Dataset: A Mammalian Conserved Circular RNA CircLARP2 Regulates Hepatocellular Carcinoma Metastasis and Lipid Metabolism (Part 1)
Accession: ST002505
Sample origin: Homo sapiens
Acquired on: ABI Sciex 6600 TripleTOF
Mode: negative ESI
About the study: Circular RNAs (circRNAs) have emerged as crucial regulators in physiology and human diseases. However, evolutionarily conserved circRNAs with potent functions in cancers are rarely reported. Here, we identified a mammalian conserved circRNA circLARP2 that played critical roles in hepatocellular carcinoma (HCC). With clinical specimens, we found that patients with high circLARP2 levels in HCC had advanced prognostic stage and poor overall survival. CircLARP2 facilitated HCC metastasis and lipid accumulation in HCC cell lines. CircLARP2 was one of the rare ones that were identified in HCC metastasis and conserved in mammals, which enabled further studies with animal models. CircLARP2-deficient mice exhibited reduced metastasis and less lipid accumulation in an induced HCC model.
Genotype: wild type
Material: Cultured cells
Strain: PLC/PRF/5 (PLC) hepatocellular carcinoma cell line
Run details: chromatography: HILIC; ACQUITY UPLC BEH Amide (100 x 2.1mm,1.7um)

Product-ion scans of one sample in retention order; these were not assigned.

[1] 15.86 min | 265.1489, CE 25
89.098:2.19
96.959:5.12
112.985:38.16
133.078:1.96
214.035:6.68
236.941:2.41
265.149:100.00

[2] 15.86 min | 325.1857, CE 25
102.956:2.09
104.953:3.79
146.961:4.39
170.962:2.15
189.008:19.45
214.001:5.83
302.694:1.93
325.185:100.00

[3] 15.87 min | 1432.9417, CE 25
121.107:20.87
125.148:18.96
152.996:40.06
220.228:19.67
238.026:18.60
253.219:61.96
267.234:35.91
272.932:23.99
279.233:100.00
415.229:33.20
485.441:20.15

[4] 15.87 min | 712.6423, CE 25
112.824:87.60
114.262:100.00
124.643:89.75
139.170:87.84
179.853:89.79
189.088:89.89

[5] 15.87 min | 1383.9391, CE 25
78.958:37.01
150.845:3.87
152.995:63.23
227.202:4.17
241.218:3.81
253.218:100.00
267.234:42.58
279.234:59.08
281.249:6.40
389.212:33.23
403.226:10.47
407.221:15.08
411.045:3.70
415.226:18.98
421.233:4.39
421.789:4.26
433.236:8.03
463.829:4.77
620.890:3.85
643.437:8.07
657.454:15.77
669.453:13.07
683.463:6.62
759.404:4.73
875.785:4.44
901.010:4.20
1262.827:4.07
1383.927:13.89

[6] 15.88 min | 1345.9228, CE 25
78.958:32.54
96.969:3.36
134.985:2.13
152.995:54.25
155.951:1.53
199.171:4.93
210.955:1.52
227.202:37.50
253.218:100.00
255.234:4.30
258.150:1.57
281.218:2.81
281.250:32.96
335.164:2.26
363.196:9.99
381.205:3.05
389.212:35.74
407.222:13.77
417.245:8.24
511.039:1.60
529.964:1.61
613.985:1.62
617.421:16.76
643.434:4.53
645.449:4.22
671.470:16.69
753.411:1.93
1345.918:14.27

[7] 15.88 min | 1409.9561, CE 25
78.958:39.62
96.969:5.94
139.179:3.31
151.906:3.78
152.995:79.10
196.997:3.30
253.218:83.01
267.233:45.68
267.262:4.70
277.220:4.68
279.234:100.00
281.250:8.65
305.251:5.28
364.375:4.00
389.211:26.15
403.230:13.54
407.223:8.95
415.227:30.74
433.238:10.28
441.244:4.57
657.454:13.35
669.453:13.90
671.472:4.24
683.469:11.18
695.474:9.20
1409.935:18.18

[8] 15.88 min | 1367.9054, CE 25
152.995:28.88
227.203:34.30
247.795:6.11
253.218:100.00
255.234:7.59
257.146:7.01
281.251:31.30
363.197:7.80
389.211:26.68
491.969:6.51
775.397:17.98
801.416:9.52
803.427:8.97
829.453:14.06
1367.909:66.36

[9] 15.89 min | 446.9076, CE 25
84.017:5.22
92.843:4.07
167.524:4.75
174.956:100.00
242.944:37.40

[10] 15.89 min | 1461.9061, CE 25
78.958:7.84
152.996:21.29
173.915:5.38
244.199:6.41
253.218:100.00
281.251:21.88
389.212:22.03
433.095:5.90
443.333:6.23
801.414:14.31
829.448:17.24
1197.839:6.48
1393.919:53.08

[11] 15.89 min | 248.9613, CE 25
112.985:100.00
180.910:2.66
180.973:1.86
216.271:1.08

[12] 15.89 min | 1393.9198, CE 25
78.958:5.70
152.995:23.27
253.218:100.00
254.945:3.42
281.215:1.68
281.250:29.22
292.034:1.21
301.945:2.01
310.970:1.32
389.212:24.13
417.245:2.69
491.534:1.31
498.093:1.19
510.245:1.43
565.198:2.43
801.412:17.08
829.444:17.81
1157.704:1.93
1240.814:1.41
1393.920:42.55
